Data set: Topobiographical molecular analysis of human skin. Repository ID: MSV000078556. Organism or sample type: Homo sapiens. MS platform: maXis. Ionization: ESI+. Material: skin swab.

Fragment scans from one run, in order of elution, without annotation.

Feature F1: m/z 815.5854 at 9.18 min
813.5942: 0.35; 813.0948: 0.72; 812.5938: 1.00; 812.0911: 0.97; 811.6165: 0.04
811.1210: 0.03; 429.2797: 0.03; 371.2372: 0.04; 231.1948: 0.05; 173.1521: 0.14
115.1107: 0.06

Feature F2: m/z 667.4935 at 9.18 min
667.4881: 0.49; 665.8502: 0.04; 665.5104: 0.38; 665.0103: 0.79; 664.8219: 0.07
664.5073: 1.00; 659.4579: 0.06; 656.9885: 0.11; 656.4949: 0.05; 655.9918: 0.09
369.2632: 0.04; 311.2225: 0.04; 298.7400: 0.09; 291.2018: 0.05; 233.1721: 0.05
175.1340: 0.09; 173.1524: 0.16; 115.1082: 0.05

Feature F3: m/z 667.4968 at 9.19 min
667.4890: 0.62; 665.5112: 0.52; 665.0102: 0.98; 664.8222: 0.04; 664.5078: 1.00
659.4695: 0.04; 658.9709: 0.04; 658.8362: 0.03; 658.4635: 0.04; 656.5037: 0.09
655.9947: 0.11; 301.2206: 0.04; 298.7333: 0.04; 291.2097: 0.04; 231.1917: 0.06
173.1537: 0.11; 117.0892: 0.10; 115.1099: 0.06

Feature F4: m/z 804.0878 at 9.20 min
804.0833: 0.46; 802.1007: 0.46; 801.6027: 1.00; 801.0989: 0.79; 388.2820: 0.09
347.2728: 0.09; 327.7614: 0.14; 298.7368: 0.14; 289.2363: 0.19; 269.7222: 0.16
233.1736: 0.32; 231.1942: 0.25; 174.1530: 0.09; 173.1524: 0.68; 159.1391: 0.08
117.0899: 0.32; 115.1109: 0.32; 101.0940: 0.08

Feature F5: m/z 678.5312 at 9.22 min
678.5232: 1.00; 676.6004: 0.08; 676.4755: 0.08; 675.9334: 0.08; 675.4708: 0.24
674.9696: 0.16; 587.3796: 0.07; 551.3238: 0.09; 511.8551: 0.07; 366.1376: 0.20
365.1300: 0.27; 349.2509: 0.07; 338.1107: 0.12; 337.1031: 0.21; 309.7089: 0.07
251.1836: 0.07; 118.0950: 0.08; 109.1015: 0.07

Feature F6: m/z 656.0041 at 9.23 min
655.9946: 1.00; 405.3194: 0.10; 386.2974: 0.08; 347.2724: 0.11; 327.7622: 0.10
301.2127: 0.09; 299.2433: 0.09; 298.7407: 0.18; 289.2369: 0.13; 270.2215: 0.16
269.7176: 0.22; 243.1740: 0.09; 233.1742: 0.17; 231.1910: 0.27; 214.1552: 0.13
173.1519: 0.50; 117.0889: 0.17; 115.1101: 0.16

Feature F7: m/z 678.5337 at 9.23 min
676.9745: 0.28; 676.7448: 0.23; 676.4868: 0.20; 675.9736: 0.83; 675.4718: 0.96
674.9727: 1.00; 670.5061: 0.37; 670.0105: 0.26; 366.1383: 0.43; 365.1336: 0.99
338.1000: 0.24; 337.1013: 0.61; 252.1643: 0.18; 173.1562: 0.30; 117.0872: 0.35
115.1094: 0.28; 108.0801: 0.18; 101.0941: 0.19

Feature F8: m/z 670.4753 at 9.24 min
670.4655: 0.20; 668.4898: 0.16; 667.9878: 0.55; 667.4882: 1.00; 666.9857: 0.84
658.9716: 0.04; 658.4711: 0.05; 173.1514: 0.05

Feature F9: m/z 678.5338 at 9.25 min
678.5245: 1.00; 676.9736: 0.03; 676.4797: 0.03; 675.9730: 0.07; 675.4762: 0.11
674.9722: 0.15; 671.5134: 0.02; 670.5125: 0.07; 670.0067: 0.03; 656.9928: 0.02
366.1379: 0.03; 365.1348: 0.04; 337.0999: 0.05; 233.1731: 0.02; 231.1926: 0.04
173.1528: 0.02; 117.0893: 0.02; 115.1093: 0.03

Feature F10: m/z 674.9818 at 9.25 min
672.5165: 0.26; 671.9952: 0.45; 671.4674: 1.00; 670.9703: 0.47; 670.4998: 0.22
670.0249: 0.41; 666.4557: 0.38; 656.0033: 0.29; 640.9467: 0.21; 640.4347: 0.26
365.1326: 0.60; 347.2770: 0.33; 337.1007: 0.37; 309.2227: 0.28; 305.2499: 0.20
173.1520: 0.46; 117.0905: 0.59; 115.1124: 0.53

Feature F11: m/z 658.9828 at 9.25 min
656.9976: 0.45; 656.4965: 0.72; 655.9958: 1.00; 327.7610: 0.22; 301.2126: 0.14
299.2401: 0.13; 298.7400: 0.17; 289.2349: 0.19; 272.1953: 0.16; 270.2175: 0.17
269.7162: 0.43; 233.1723: 0.16; 231.1931: 0.63; 175.1315: 0.14; 174.1543: 0.16
173.1518: 0.59; 117.0905: 0.22; 115.1104: 0.30

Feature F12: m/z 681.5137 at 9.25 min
679.5273: 0.39; 679.0259: 0.91; 678.9543: 0.05; 678.5241: 1.00; 678.4587: 0.06
677.9563: 0.05; 670.5084: 0.06; 670.0088: 0.05; 366.1412: 0.06; 365.1323: 0.15
337.1063: 0.05; 173.1514: 0.05; 115.1099: 0.08

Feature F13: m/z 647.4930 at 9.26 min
645.4504: 0.18; 644.4943: 0.18; 639.4708: 0.15; 637.4395: 0.16; 465.3365: 0.14
463.3585: 0.16; 350.2552: 0.13; 349.2524: 0.18; 337.1052: 0.15; 291.2141: 0.17
290.2280: 0.16; 233.1763: 0.29; 232.1931: 0.14; 231.1914: 0.29; 175.1311: 0.33
173.1513: 1.00; 117.0895: 0.21; 115.1100: 0.29

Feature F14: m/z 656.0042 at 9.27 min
655.9965: 1.00; 356.7784: 0.09; 347.2787: 0.09; 327.7597: 0.17; 301.2164: 0.08
299.2427: 0.11; 298.7405: 0.24; 291.2139: 0.09; 289.2380: 0.11; 270.2194: 0.08
269.7180: 0.30; 233.1743: 0.17; 231.1936: 0.34; 214.1553: 0.09; 175.1322: 0.13
173.1532: 0.74; 117.0901: 0.16; 115.1111: 0.28

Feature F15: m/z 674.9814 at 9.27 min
674.9744: 1.00; 671.9675: 0.05; 671.5352: 0.04; 671.4716: 0.13; 670.9700: 0.24
670.0125: 0.09; 667.4651: 0.04; 666.9584: 0.07; 666.4577: 0.07; 656.9935: 0.05
365.1357: 0.06; 347.2715: 0.04; 337.1036: 0.08; 280.1755: 0.05; 231.1895: 0.05
173.1492: 0.08; 117.0903: 0.08; 115.1103: 0.09

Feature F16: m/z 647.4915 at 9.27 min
644.9671: 0.21; 581.4340: 0.15; 483.3506: 0.10; 465.3404: 0.14; 407.3015: 0.33
349.2555: 0.18; 337.1015: 0.21; 291.2140: 0.21; 289.2348: 0.12; 233.1745: 0.32
232.1983: 0.13; 231.1928: 0.72; 175.1314: 0.52; 174.1586: 0.14; 173.1524: 1.00
159.1363: 0.17; 117.0895: 0.45; 115.1079: 0.24

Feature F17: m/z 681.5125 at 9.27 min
681.5051: 0.39; 679.5286: 0.48; 679.0278: 0.94; 678.9584: 0.06; 678.5249: 1.00
678.4543: 0.06; 677.9483: 0.10; 670.5121: 0.04; 670.0149: 0.06; 656.4968: 0.03
365.1360: 0.08; 337.1061: 0.04; 173.1517: 0.11; 117.0897: 0.06

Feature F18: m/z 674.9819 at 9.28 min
674.9759: 1.00; 672.4916: 0.04; 672.4750: 0.03; 671.9745: 0.06; 671.4666: 0.17
670.9712: 0.12; 670.0092: 0.06; 667.9540: 0.04; 666.9642: 0.03; 666.4568: 0.04
656.4919: 0.03; 589.4863: 0.03; 289.2345: 0.03; 233.1735: 0.03; 231.1917: 0.03
173.1529: 0.11; 117.0899: 0.07; 115.1105: 0.12

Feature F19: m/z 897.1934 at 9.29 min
897.1818: 1.00; 895.0088: 0.19; 816.0754: 0.11; 815.5769: 0.45; 815.0674: 0.38
814.5759: 0.59; 813.5844: 0.11; 813.0911: 0.25; 812.5941: 0.18; 812.0796: 0.21
670.4689: 0.10; 669.4672: 0.14; 611.4103: 0.09; 231.1978: 0.34; 175.1311: 0.14
173.1546: 0.20; 117.0896: 0.19; 115.1122: 0.15

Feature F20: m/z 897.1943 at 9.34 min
895.6606: 0.19; 895.5385: 0.14; 817.0786: 0.15; 816.0765: 0.17; 815.5760: 0.31
815.0709: 0.79; 814.5737: 1.00; 813.6031: 0.22; 813.0884: 0.20; 812.5908: 0.33
812.0920: 0.55; 669.9626: 0.15; 669.4670: 0.28; 233.1798: 0.17; 231.1942: 0.32
173.1514: 0.54; 117.0883: 0.25; 115.1120: 0.30

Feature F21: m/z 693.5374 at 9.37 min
693.5295: 1.00; 692.0314: 0.11; 691.5132: 0.17; 687.5042: 0.08; 685.9933: 0.08
685.5056: 0.14; 685.0157: 0.08; 684.5360: 0.09; 669.4745: 0.08; 371.2368: 0.08
309.7089: 0.08; 298.7443: 0.08; 231.1998: 0.10; 176.1335: 0.08; 173.1522: 0.14
117.0875: 0.14; 115.1096: 0.12; 107.9624: 0.08

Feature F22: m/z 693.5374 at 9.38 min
693.5291: 1.00; 691.4636: 0.04; 690.7672: 0.04; 690.6783: 0.04; 689.7747: 0.04
687.4881: 0.04; 686.0354: 0.04; 685.5170: 0.05; 685.0114: 0.06; 679.4514: 0.04
233.1736: 0.06; 231.1938: 0.04; 185.1325: 0.04; 181.1532: 0.04; 173.1525: 0.08
157.1259: 0.06; 117.0893: 0.06; 115.1119: 0.06

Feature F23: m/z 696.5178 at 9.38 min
696.5097: 0.61; 694.5314: 0.44; 694.0295: 0.96; 693.5291: 1.00; 687.9977: 0.08
686.0320: 0.09; 685.0091: 0.14; 654.5161: 0.06; 299.7421: 0.06; 269.7202: 0.07
233.1101: 0.05; 231.1971: 0.13; 193.1407: 0.06; 174.1551: 0.09; 173.1525: 0.16
117.0910: 0.19; 115.1118: 0.06; 115.0775: 0.06

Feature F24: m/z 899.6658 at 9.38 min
899.6537: 0.70; 897.6815: 0.81; 897.4404: 0.07; 897.1752: 1.00; 896.6761: 0.98
822.5457: 0.08; 815.5721: 0.25; 815.0743: 0.33; 814.5707: 0.33; 289.2426: 0.08
233.1716: 0.19; 231.1936: 0.08; 175.1322: 0.07; 174.1519: 0.08; 173.1536: 0.36
157.1194: 0.07; 117.0913: 0.08; 115.1126: 0.16

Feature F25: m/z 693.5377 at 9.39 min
693.5302: 1.00; 691.9131: 0.02; 691.5070: 0.02; 691.0400: 0.02; 687.4778: 0.03
686.5630: 0.02; 686.0227: 0.04; 685.5215: 0.08; 685.0150: 0.08; 521.5414: 0.02
269.7093: 0.03; 243.1795: 0.02; 231.1953: 0.04; 175.1320: 0.03; 173.1502: 0.06
117.0902: 0.08; 115.1113: 0.04; 115.0708: 0.02

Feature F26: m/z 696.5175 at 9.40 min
696.5120: 0.50; 694.5330: 0.42; 694.0330: 1.00; 693.5322: 0.77; 693.0432: 0.04
687.9985: 0.05; 687.4980: 0.04; 685.5175: 0.05; 685.0249: 0.05; 669.9683: 0.03
632.4381: 0.03; 298.7338: 0.04; 233.1722: 0.05; 231.1931: 0.06; 173.1546: 0.10
117.0892: 0.10; 115.1108: 0.07

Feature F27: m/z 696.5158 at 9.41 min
696.5110: 0.76; 694.5361: 0.37; 694.0342: 0.88; 693.5317: 1.00; 687.4991: 0.04
686.0181: 0.04; 685.5183: 0.05; 685.0192: 0.09; 233.1737: 0.06; 231.1956: 0.04
174.1569: 0.03; 173.1531: 0.12; 117.0910: 0.06; 115.1123: 0.09

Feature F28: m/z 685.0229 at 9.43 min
685.0206: 1.00; 683.5016: 0.14; 682.1795: 0.15; 676.4994: 0.12; 447.3030: 0.12
415.3195: 0.12; 385.8283: 0.12; 327.7650: 0.11; 298.7422: 0.27; 269.7185: 0.17
250.1962: 0.13; 233.1740: 0.23; 231.1974: 0.13; 175.1330: 0.13; 174.1549: 0.15
173.1525: 0.38; 117.0911: 0.23; 115.1092: 0.16

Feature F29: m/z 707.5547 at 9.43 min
707.5466: 1.00; 705.4942: 0.10; 704.9965: 0.31; 704.5007: 0.24; 703.9949: 0.28
699.5374: 0.09; 695.9990: 0.09; 607.3886: 0.10; 561.4241: 0.09; 551.3251: 0.12
366.1360: 0.20; 365.1360: 0.50; 283.2610: 0.25; 255.2302: 0.09; 241.2211: 0.09
231.1926: 0.17; 227.2007: 0.15; 175.1296: 0.10

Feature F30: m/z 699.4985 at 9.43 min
699.4899: 0.26; 697.5129: 0.15; 697.0106: 0.52; 696.5115: 1.00; 696.0087: 0.73
687.9990: 0.04; 173.1534: 0.06; 115.1105: 0.06

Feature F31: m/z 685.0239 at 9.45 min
685.0178: 1.00; 682.1790: 0.07; 414.8233: 0.09; 385.8026: 0.08; 356.7809: 0.11
327.7589: 0.15; 301.2174: 0.08; 298.7404: 0.10; 289.2363: 0.12; 272.1942: 0.07
269.7176: 0.19; 233.1734: 0.13; 231.1926: 0.25; 175.1306: 0.15; 174.1525: 0.09
173.1524: 0.50; 117.0907: 0.16; 115.1105: 0.19

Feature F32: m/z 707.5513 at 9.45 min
707.5449: 1.00; 705.9988: 0.05; 705.5003: 0.07; 704.9980: 0.17; 704.4969: 0.20
703.9929: 0.16; 700.0389: 0.04; 699.0272: 0.07; 607.4007: 0.04; 366.1323: 0.04
365.1353: 0.19; 283.2622: 0.07; 269.7269: 0.04; 255.2271: 0.07; 227.1993: 0.05
173.1504: 0.10; 117.0905: 0.10; 115.1116: 0.12

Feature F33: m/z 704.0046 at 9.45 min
703.9979: 1.00; 702.5022: 0.07; 701.6526: 0.06; 701.5336: 0.08; 700.6708: 0.07
700.4902: 0.17; 699.9919: 0.29; 699.5440: 0.09; 366.1418: 0.08; 365.1331: 0.38
298.7483: 0.06; 284.2650: 0.07; 283.2595: 0.07; 231.1996: 0.11; 227.1999: 0.08
173.1519: 0.09; 117.0897: 0.11; 115.1125: 0.07

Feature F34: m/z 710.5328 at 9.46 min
710.5235: 0.22; 708.5515: 0.39; 708.4825: 0.04; 708.0505: 0.86; 707.5460: 1.00
706.9745: 0.11; 706.4702: 0.04; 699.5323: 0.05; 699.0441: 0.08; 685.0162: 0.04
551.3357: 0.03; 365.1366: 0.05; 283.2617: 0.03; 173.1504: 0.07; 117.0897: 0.04

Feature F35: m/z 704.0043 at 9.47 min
703.9965: 1.00; 701.5107: 0.08; 701.0339: 0.09; 700.9937: 0.12; 700.4918: 0.11
699.9908: 0.29; 699.5355: 0.06; 501.3174: 0.07; 400.3242: 0.06; 365.1330: 0.18
289.2306: 0.06; 233.1730: 0.12; 231.1955: 0.08; 173.1491: 0.22; 128.1033: 0.05
117.0899: 0.12; 115.1093: 0.09; 101.0931: 0.08

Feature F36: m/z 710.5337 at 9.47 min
710.5257: 0.44; 708.5470: 0.64; 708.4713: 0.04; 708.0471: 1.00; 707.5458: 0.97
707.4810: 0.06; 706.9716: 0.07; 706.4668: 0.05; 700.0284: 0.05; 699.5338: 0.04
699.0480: 0.04; 699.0103: 0.03; 685.5248: 0.03; 685.0157: 0.03; 365.1356: 0.11
173.1522: 0.08; 117.0911: 0.04; 115.1131: 0.03

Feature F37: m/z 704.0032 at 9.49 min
703.9958: 1.00; 702.1853: 0.03; 700.9904: 0.17; 700.6493: 0.03; 700.4944: 0.22
699.9921: 0.26; 699.5255: 0.06; 699.4762: 0.07; 696.4988: 0.04; 695.9836: 0.05
695.4814: 0.04; 365.1360: 0.17; 233.1720: 0.03; 174.1616: 0.04; 173.1519: 0.11
117.0919: 0.06; 115.1099: 0.13; 115.0707: 0.04

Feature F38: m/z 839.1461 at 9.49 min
839.1395: 1.00; 837.0029: 0.08; 835.5693: 0.07; 831.1404: 0.06; 830.1319: 0.10
699.4947: 0.09; 698.4918: 0.12; 589.4756: 0.10; 371.2531: 0.07; 233.1757: 0.11
231.1959: 0.10; 228.1978: 0.06; 175.1330: 0.08; 174.1576: 0.09; 173.1541: 0.21
117.0882: 0.12; 115.1084: 0.09; 99.0863: 0.07

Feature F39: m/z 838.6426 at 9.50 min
838.6346: 1.00; 836.6656: 0.03; 835.5698: 0.04; 830.6157: 0.03; 774.2402: 0.03
698.9875: 0.07; 698.4803: 0.07; 589.4758: 0.04; 484.3785: 0.03; 337.1016: 0.04
233.1724: 0.03; 231.1928: 0.04; 175.1318: 0.03; 174.1571: 0.04; 173.1536: 0.09
117.0898: 0.07; 116.1202: 0.03; 115.1119: 0.08

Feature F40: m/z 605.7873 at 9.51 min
605.7821: 1.00; 604.1257: 0.30; 603.7925: 0.32; 601.7583: 0.15; 601.4236: 0.22
600.4400: 0.21; 600.1024: 0.12; 599.7738: 0.46; 598.7912: 0.12; 598.4537: 0.20
598.1248: 0.11; 598.1166: 0.11; 301.2161: 0.14; 269.7240: 0.15; 233.1730: 0.15
214.1549: 0.14; 173.1539: 0.11; 115.1090: 0.10

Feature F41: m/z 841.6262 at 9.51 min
841.6148: 0.64; 839.6381: 0.58; 839.1395: 1.00; 838.6403: 0.49; 837.6407: 0.05
830.6230: 0.05; 830.1013: 0.05; 743.4293: 0.05; 699.4857: 0.07; 698.0709: 0.04
697.4879: 0.04; 233.1732: 0.09; 214.1517: 0.05; 173.1523: 0.26; 157.1194: 0.04
117.0901: 0.21; 115.1115: 0.19; 115.0734: 0.06

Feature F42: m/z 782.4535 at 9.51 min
782.4464: 0.08; 780.5962: 0.26; 780.4929: 0.06; 780.4467: 0.06; 706.4659: 0.07
699.9886: 0.31; 699.4883: 0.33; 698.9865: 0.83; 698.6646: 0.07; 698.4863: 1.00
698.2337: 0.05; 691.1071: 0.06; 615.4776: 0.06; 487.3235: 0.06; 447.2895: 0.07
116.1138: 0.07; 115.1146: 0.06; 97.0680: 0.05

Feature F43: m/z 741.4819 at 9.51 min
741.4843: 0.57; 739.6091: 0.13; 739.5341: 0.10; 738.6021: 0.10; 715.4653: 0.12
706.9681: 0.17; 706.4811: 0.15; 700.0526: 0.10; 699.9913: 0.15; 699.4864: 0.36
698.9877: 0.59; 698.4883: 1.00; 418.7956: 0.12; 351.2310: 0.11; 325.8555: 0.12
297.2776: 0.10; 178.0811: 0.10; 116.0773: 0.09

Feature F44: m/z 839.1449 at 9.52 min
839.1353: 1.00; 830.6154: 0.03; 830.1476: 0.03; 829.4031: 0.03; 717.5059: 0.02
698.9924: 0.03; 698.4813: 0.02; 429.2809: 0.04; 369.2606: 0.03; 349.2604: 0.03
233.1712: 0.06; 231.1934: 0.03; 185.1331: 0.02; 175.1335: 0.04; 173.1530: 0.15
117.0911: 0.06; 115.1104: 0.08; 108.0837: 0.02

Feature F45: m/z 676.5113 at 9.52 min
676.5123: 0.12; 674.4697: 0.13; 673.4749: 0.14; 581.4352: 0.12; 523.3799: 0.12
365.1327: 0.48; 350.2648: 0.15; 349.2580: 0.27; 337.1006: 0.44; 291.2136: 0.29
283.2602: 0.12; 233.1731: 0.72; 231.1959: 0.58; 175.1312: 0.44; 174.1555: 0.21
173.1525: 1.00; 117.0907: 0.23; 115.1110: 0.41

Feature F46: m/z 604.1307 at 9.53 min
604.1310: 0.77; 601.4307: 0.38; 600.7781: 0.26; 600.4431: 0.66; 600.1021: 0.67
599.7736: 0.44; 599.1241: 0.23; 598.7798: 0.31; 598.4514: 1.00; 598.1156: 0.68
596.7944: 0.22; 429.2964: 0.23; 255.1570: 0.22; 233.1704: 0.31; 231.1917: 0.29
173.1517: 0.42; 117.0894: 0.34; 115.1100: 0.24

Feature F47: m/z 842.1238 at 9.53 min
842.1123: 0.43; 840.1384: 0.24; 839.6373: 1.00; 839.1362: 0.90; 838.7575: 0.06
838.6354: 0.71; 830.6226: 0.07; 698.4818: 0.07; 387.2669: 0.06; 234.1777: 0.09
233.1718: 0.08; 231.1906: 0.12; 175.1292: 0.06; 173.1528: 0.19; 117.0892: 0.15
116.1125: 0.07; 115.1101: 0.13; 115.0727: 0.08

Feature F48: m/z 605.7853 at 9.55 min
605.7812: 1.00; 604.1293: 0.74; 603.7972: 0.41; 601.4397: 0.17; 600.4355: 0.47
600.1061: 0.51; 599.7720: 0.45; 599.4582: 0.16; 598.7800: 0.22; 598.4506: 0.49
598.1149: 0.53; 371.2400: 0.20; 330.2288: 0.17; 269.7166: 0.25; 233.1738: 0.34
173.1517: 0.29; 117.0907: 0.28; 115.1105: 0.17

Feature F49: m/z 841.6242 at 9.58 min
841.6174: 0.80; 839.6380: 0.55; 839.1384: 1.00; 838.6356: 0.74; 830.1291: 0.04
371.2383: 0.04; 291.2131: 0.05; 289.2396: 0.04; 233.1752: 0.05; 231.1942: 0.08
175.1286: 0.05; 173.1526: 0.23; 117.0905: 0.10; 115.1110: 0.15

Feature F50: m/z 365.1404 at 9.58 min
243.0921: 0.92; 151.0941: 0.68; 129.9915: 0.84; 105.0328: 1.00

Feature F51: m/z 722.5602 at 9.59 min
720.6249: 0.65; 719.5789: 0.63; 714.5393: 0.55; 698.4859: 0.67; 621.4111: 0.86
446.9742: 0.59; 369.2712: 0.51; 363.2935: 0.55; 327.7568: 0.51; 317.9013: 0.51
301.2138: 0.53; 177.1379: 0.61; 175.1325: 0.67; 173.1530: 1.00; 159.1376: 0.88
127.1062: 0.51; 118.0941: 0.90; 117.0899: 0.92

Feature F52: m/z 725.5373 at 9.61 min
725.5310: 0.50; 723.5545: 0.38; 723.0515: 0.93; 722.5497: 1.00; 722.0320: 0.03
717.0231: 0.04; 715.0383: 0.06; 714.5580: 0.03; 714.0315: 0.10; 677.4944: 0.03
233.1685: 0.07; 231.1940: 0.06; 173.1523: 0.20; 117.0896: 0.08; 115.1117: 0.04
115.0735: 0.04; 99.0783: 0.03

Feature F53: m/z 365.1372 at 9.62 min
365.1339: 1.00; 363.2137: 0.03; 319.2855: 0.03; 165.0828: 0.03; 158.9564: 0.03
135.0978: 0.03

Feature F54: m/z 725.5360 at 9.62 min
725.5314: 0.39; 723.5550: 0.35; 723.0515: 1.00; 722.5483: 0.90; 714.5410: 0.04
714.0571: 0.04; 328.2643: 0.03; 233.1718: 0.06; 231.1937: 0.06; 173.1512: 0.09
117.0888: 0.07; 115.1097: 0.09

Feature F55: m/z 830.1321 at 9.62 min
830.1232: 1.00; 827.6137: 0.16; 530.9081: 0.14; 414.8135: 0.14; 395.3042: 0.16
357.2881: 0.19; 327.7518: 0.12; 309.2422: 0.11; 299.7592: 0.12; 298.7394: 0.19
289.2340: 0.14; 233.1752: 0.22; 231.1905: 0.24; 175.1307: 0.16; 174.1585: 0.15
173.1520: 0.49; 117.0909: 0.26; 115.1100: 0.28

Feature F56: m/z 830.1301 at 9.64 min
830.1248: 1.00; 728.0171: 0.20; 540.4136: 0.16; 463.3710: 0.17; 397.2860: 0.29
389.2551: 0.15; 365.7836: 0.15; 327.7555: 0.24; 309.0975: 0.21; 298.7406: 0.15
290.2451: 0.39; 289.2324: 0.19; 269.7146: 0.19; 233.1710: 0.39; 231.1934: 0.51
173.1535: 0.62; 117.0903: 0.37; 115.1112: 0.29

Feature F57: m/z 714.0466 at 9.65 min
714.0408: 1.00; 710.5139: 0.10; 472.8870: 0.10; 423.8250: 0.07; 386.3073: 0.07
359.2564: 0.13; 327.7600: 0.19; 301.2127: 0.08; 298.7375: 0.21; 290.2334: 0.11
289.2377: 0.20; 269.7188: 0.08; 233.1719: 0.09; 231.1943: 0.27; 175.1322: 0.14
173.1525: 0.24; 117.0893: 0.09; 115.1112: 0.14

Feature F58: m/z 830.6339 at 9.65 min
830.6251: 1.00; 787.0999: 0.07; 423.8348: 0.08; 405.3164: 0.12; 356.7825: 0.08
349.2540: 0.08; 330.2486: 0.10; 328.2608: 0.07; 327.7619: 0.14; 298.7346: 0.14
289.2404: 0.19; 269.7188: 0.29; 233.1763: 0.13; 232.1983: 0.08; 231.1941: 0.50
174.1571: 0.12; 173.1527: 0.39; 117.0910: 0.25

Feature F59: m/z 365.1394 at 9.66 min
365.1344: 1.00; 363.1760: 0.03; 250.1516: 0.03; 243.0886: 0.03; 234.1282: 0.04
198.0847: 0.04; 169.1902: 0.03; 139.1135: 0.03; 105.0310: 0.03

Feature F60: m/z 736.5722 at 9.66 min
736.5669: 1.00; 734.9954: 0.08; 734.5173: 0.12; 734.0232: 0.09; 733.5892: 0.05
733.5124: 0.15; 733.0175: 0.18; 728.8541: 0.05; 728.0479: 0.07; 698.4910: 0.06
398.8779: 0.05; 327.9079: 0.05; 289.2410: 0.05; 233.1696: 0.05; 173.1503: 0.09
117.0900: 0.16; 115.1121: 0.07; 103.0991: 0.05

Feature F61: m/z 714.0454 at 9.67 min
714.0369: 1.00; 357.2824: 0.15; 356.7757: 0.17; 337.2671: 0.09; 328.2667: 0.09
327.7557: 0.19; 301.2157: 0.10; 298.7373: 0.14; 289.2348: 0.16; 272.1942: 0.12
269.7151: 0.14; 233.1745: 0.33; 231.1945: 0.39; 214.1530: 0.10; 175.1317: 0.14
173.1516: 0.70; 117.0899: 0.20; 115.1106: 0.29

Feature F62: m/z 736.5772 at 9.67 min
735.0240: 0.28; 734.7994: 0.22; 734.6508: 0.20; 734.5958: 0.20; 734.5187: 0.44
734.0217: 0.77; 733.5169: 1.00; 733.0114: 0.68; 728.5667: 0.34; 399.8194: 0.18
338.2157: 0.19; 233.1765: 0.26; 231.1926: 0.21; 175.1300: 0.22; 174.1535: 0.21
173.1515: 0.63; 117.0902: 0.35; 115.1098: 0.34

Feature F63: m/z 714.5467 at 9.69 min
714.5388: 1.00; 414.8215: 0.08; 405.3180: 0.11; 385.8007: 0.09; 356.7738: 0.13
347.2764: 0.11; 330.2334: 0.11; 327.7584: 0.14; 299.2394: 0.16; 298.7367: 0.29
289.2372: 0.10; 269.7176: 0.19; 233.1758: 0.14; 231.1946: 0.31; 175.1319: 0.12
173.1518: 0.61; 117.0890: 0.19; 115.1114: 0.27

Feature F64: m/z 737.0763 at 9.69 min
737.0674: 1.00; 735.4957: 0.18; 735.0097: 0.03; 734.5148: 0.08; 734.0168: 0.10
733.5164: 0.05; 733.0165: 0.04; 728.0555: 0.04; 714.0544: 0.03; 593.3668: 0.03
291.2126: 0.04; 233.1767: 0.04; 231.1948: 0.03; 175.1290: 0.03; 174.1598: 0.04
173.1512: 0.11; 117.0891: 0.07; 115.1127: 0.10

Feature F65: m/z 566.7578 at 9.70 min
565.0992: 0.37; 561.7520: 0.94; 561.4130: 0.83; 561.0767: 1.00; 560.0930: 0.65
559.7584: 0.73; 559.4185: 0.96; 423.8442: 0.37; 388.7722: 0.33; 359.2600: 0.33
327.7592: 0.47; 307.2376: 0.34; 298.7462: 0.39; 243.1741: 0.37; 214.1550: 0.46
175.1320: 0.37; 173.1540: 0.74; 115.1124: 0.46

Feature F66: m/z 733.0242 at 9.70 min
733.0168: 1.00; 731.0681: 0.08; 731.0215: 0.08; 730.0282: 0.11; 729.5188: 0.24
729.0142: 0.29; 728.5002: 0.08; 724.5043: 0.06; 698.4657: 0.07; 628.1505: 0.06
309.2744: 0.10; 291.2107: 0.06; 233.1681: 0.08; 231.1970: 0.05; 175.1317: 0.07
173.1521: 0.16; 159.1352: 0.06; 117.0907: 0.14

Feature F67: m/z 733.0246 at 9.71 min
733.0170: 1.00; 730.8079: 0.05; 730.5226: 0.06; 730.0076: 0.12; 729.5170: 0.34
729.0114: 0.29; 728.5041: 0.07; 405.3173: 0.04; 393.7918: 0.04; 309.2070: 0.07
271.1327: 0.04; 233.1758: 0.06; 231.1948: 0.06; 175.1388: 0.05; 174.1566: 0.07
173.1525: 0.24; 157.1244: 0.06; 117.0907: 0.04

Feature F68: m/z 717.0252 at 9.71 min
717.0219: 0.31; 715.0403: 0.36; 714.5385: 1.00; 714.0386: 0.85; 356.7775: 0.12
327.7610: 0.09; 301.2188: 0.08; 298.7401: 0.12; 289.2355: 0.08; 272.1962: 0.08
270.2205: 0.09; 269.7177: 0.21; 233.1724: 0.14; 231.1944: 0.22; 175.1304: 0.10
173.1517: 0.55; 117.0894: 0.19; 115.1099: 0.23

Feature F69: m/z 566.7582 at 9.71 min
566.7548: 1.00; 565.1006: 0.28; 563.4041: 0.25; 563.0672: 0.23; 562.7289: 0.32
561.7424: 0.67; 561.4054: 0.87; 561.0718: 0.82; 560.0991: 0.20; 559.4272: 0.42
298.7356: 0.38; 272.1931: 0.27; 269.7187: 0.32; 233.1732: 0.31; 214.1505: 0.22
175.1314: 0.23; 173.1511: 0.29; 115.1089: 0.32

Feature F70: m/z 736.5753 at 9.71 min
736.5670: 1.00; 735.0152: 0.06; 734.5192: 0.06; 734.0192: 0.18; 733.5163: 0.25
733.0170: 0.17; 728.5521: 0.03; 728.0581: 0.04; 724.9974: 0.02; 714.5437: 0.02
714.0459: 0.03; 338.2158: 0.03; 233.1716: 0.03; 231.1934: 0.03; 175.1320: 0.03
173.1536: 0.10; 117.0897: 0.04; 115.1087: 0.05

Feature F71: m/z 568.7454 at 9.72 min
568.7375: 0.64; 567.0869: 0.54; 566.7543: 1.00; 563.7331: 0.21; 563.0628: 0.26
562.7247: 0.39; 561.7517: 0.24; 561.4122: 0.69; 561.0759: 0.46; 356.7747: 0.14
327.7524: 0.15; 301.2133: 0.27; 270.2164: 0.15; 243.1752: 0.21; 214.1537: 0.15
173.1508: 0.27; 117.0881: 0.26; 115.1103: 0.19

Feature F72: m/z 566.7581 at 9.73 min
563.3831: 0.33; 563.0593: 0.49; 562.7298: 0.54; 561.7472: 0.72; 561.4109: 0.84
561.0716: 1.00; 560.0977: 0.61; 559.7628: 0.45; 559.4278: 0.48; 327.7558: 0.44
289.2332: 0.33; 272.1944: 0.35; 269.7184: 0.45; 243.1756: 0.69; 233.1741: 0.64
214.1558: 0.49; 173.1501: 0.47; 117.0886: 0.55

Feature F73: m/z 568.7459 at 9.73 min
567.0842: 0.80; 566.7509: 1.00; 563.3990: 0.20; 563.0677: 0.52; 562.0813: 0.29
561.7430: 0.44; 561.4122: 0.84; 561.0752: 0.68; 560.4470: 0.21; 301.2147: 0.39
298.7385: 0.21; 272.1965: 0.22; 233.1773: 0.34; 214.1542: 0.32; 185.1330: 0.27
174.1548: 0.28; 173.1519: 0.22; 115.1101: 0.26

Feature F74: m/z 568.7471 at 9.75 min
568.7388: 0.65; 567.0856: 1.00; 566.7569: 0.56; 563.3997: 0.16; 562.7316: 0.20
561.7441: 0.23; 561.4117: 0.44; 561.0809: 0.36; 560.0986: 0.13; 400.2967: 0.16
359.2583: 0.16; 330.2365: 0.14; 272.6956: 0.15; 272.1934: 0.23; 233.1730: 0.29
214.1528: 0.19; 173.1545: 0.35; 115.1101: 0.20
